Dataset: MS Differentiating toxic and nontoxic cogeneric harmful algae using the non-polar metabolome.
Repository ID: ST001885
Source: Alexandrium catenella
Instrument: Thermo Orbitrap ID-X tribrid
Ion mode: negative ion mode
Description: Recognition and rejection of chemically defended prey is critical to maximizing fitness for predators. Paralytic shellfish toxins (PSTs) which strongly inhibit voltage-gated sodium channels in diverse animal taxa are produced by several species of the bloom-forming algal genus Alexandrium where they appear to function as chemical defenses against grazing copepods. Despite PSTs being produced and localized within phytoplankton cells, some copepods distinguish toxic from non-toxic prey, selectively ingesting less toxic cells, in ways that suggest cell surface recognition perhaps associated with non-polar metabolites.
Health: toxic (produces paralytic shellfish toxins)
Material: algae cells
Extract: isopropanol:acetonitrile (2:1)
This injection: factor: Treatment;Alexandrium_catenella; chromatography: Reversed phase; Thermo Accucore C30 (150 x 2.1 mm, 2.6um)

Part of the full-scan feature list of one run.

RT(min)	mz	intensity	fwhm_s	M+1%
9.45	423.007	1.7e5	176	-
9.46	437.023	1.6e5	143	-
9.48	351.008	1.0e5	4	-
9.51	619.020	1.1e5	120	-
9.52	437.043	1.0e5	6	-
9.53	257.052	1.4e5	8	-
9.56	433.012	1.1e5	143	-
9.60	467.014	1.0e5	104	-
9.61	551.037	1.6e5	15	35
9.61	401.005	1.0e5	15	-
9.62	587.013	9.4e4	106	-
9.65	332.998	1.2e5	116	-
9.66	351.008	9.4e4	14	-
9.67	593.082	2.3e5	52	21
9.67	1865.945	9.9e4	88	-
9.70	844.595	9.9e4	3	-
9.77	551.037	1.4e5	10	-
9.77	418.996	9.5e4	14	-
9.79	505.011	1.4e5	123	-
9.80	465.018	1.3e5	85	-
9.83	483.009	1.2e5	140	-
9.84	218.989	1.3e5	53	-
9.84	633.036	1.1e5	148	-
9.89	300.992	1.4e5	99	-
9.91	1765.952	1.7e5	280	-
9.92	226.995	1.2e5	15	-
10.34	248.961	4.7e5	18	-
10.43	659.071	1.2e5	97	-
10.45	657.075	9.7e4	32	-
10.51	1666.961	1.1e5	180	-
10.62	631.040	1.0e5	42	-
10.71	597.079	9.9e4	18	-
10.80	248.961	5.4e5	20	-
10.89	432.865	1.0e5	101	-
10.90	442.894	3.2e5	100	-
10.90	716.841	1.2e5	72	-
10.95	625.110	1.1e5	87	-
10.99	500.853	1.3e5	96	-
11.02	638.824	1.2e5	84	-
11.03	568.839	1.5e5	97	-
11.11	580.865	1.5e5	84	-
11.13	784.828	1.3e5	12	-
11.13	623.113	1.0e5	86	-
11.14	772.802	1.5e5	85	-
11.15	842.787	1.0e5	34	-
11.18	248.961	5.1e5	23	-
11.18	578.868	4.1e5	95	-
11.20	510.882	4.0e5	95	-
11.20	512.879	1.5e5	85	-
11.22	714.844	3.8e5	89	-
11.29	609.098	9.9e4	62	-
11.30	306.919	2.1e5	93	-
11.34	648.853	1.5e5	82	-
11.34	611.095	1.0e5	68	-
11.39	774.799	1.2e5	34	-
11.42	646.856	4.1e5	91	14
11.46	840.790	1.3e5	78	-
11.47	704.815	1.7e5	86	-
11.49	645.056	9.8e4	50	-
11.55	444.891	1.4e5	91	-
11.55	570.837	1.0e5	103	-
11.57	706.812	1.1e5	72	-
11.59	374.906	2.4e5	103	-
11.59	636.827	1.7e5	85	-
11.64	238.932	1.4e5	74	-
11.66	908.778	1.0e5	67	-
11.69	986.794	1.5e5	11	-
11.70	782.831	3.6e5	76	-
11.70	850.819	2.7e5	67	-
11.70	918.806	2.4e5	18	-
11.70	1122.769	1.2e5	5	-
11.71	1054.781	1.4e5	8	-
11.71	685.864	1.2e5	8	-
11.71	719.858	1.2e5	7	-
11.71	787.846	1.1e5	7	-
11.71	991.808	1.1e5	7	-
11.72	855.833	1.4e5	4	-
11.72	821.840	1.1e5	6	-
11.72	1093.790	1.0e5	5	-
11.72	753.852	1.0e5	6	-
11.72	923.821	9.9e4	7	-
11.73	690.879	2.8e5	7	-
11.74	996.823	5.1e5	6	18
11.74	1132.798	2.6e5	6	30
11.74	1200.785	2.0e5	6	26
11.74	844.595	1.7e5	4	46
11.74	1098.804	1.5e5	5	-
11.74	672.859	1.1e5	7	-
11.74	1302.766	9.5e4	4	-
11.74	811.464	9.5e4	4	-
11.75	1064.810	3.1e5	6	-
11.75	826.854	2.2e5	6	54
11.75	894.842	2.2e5	6	-
11.75	962.829	1.6e5	6	-
11.75	1268.772	1.6e5	4	-
11.75	419.032	1.2e5	7	-
11.75	1025.802	1.2e5	6	-
11.75	173.435	1.0e5	12	-
11.75	793.362	1.0e5	6	-
11.75	1161.778	1.0e5	4	-
11.75	1004.810	1.0e5	4	-
11.75	929.337	9.8e4	4	127
11.75	1336.760	9.7e4	4	-
11.76	180.973	3.2e5	12	-
11.76	405.017	2.0e5	8	-
11.76	291.008	1.5e5	10	-
11.76	323.013	1.4e5	10	-
11.76	1030.817	1.3e5	6	-
11.76	351.008	1.2e5	4	-
11.76	1127.784	1.1e5	6	-
11.76	250.995	1.1e5	41	-
11.76	242.987	1.0e5	9	-
11.76	1166.792	1.0e5	4	-
11.76	273.017	1.0e5	11	-
11.77	758.866	3.0e5	6	-
11.77	604.871	1.2e5	9	-
11.79	259.002	1.6e5	10	-
11.81	866.804	1.0e5	3	-
11.81	934.792	9.9e4	3	-
11.82	798.816	1.0e5	3	-
11.83	594.854	1.6e5	3	-
11.83	662.841	1.5e5	3	-
11.83	458.880	1.1e5	5	-
11.83	730.829	1.1e5	3	-
11.83	526.868	1.1e5	4	-
11.84	390.892	1.2e5	4	-
11.84	254.917	9.8e4	7	-
11.87	159.975	1.0e5	8	-
11.96	534.366	1.7e5	2	-
11.96	174.956	1.3e5	7	-
11.96	170.833	1.0e5	6	-
11.96	976.537	9.9e4	2	-
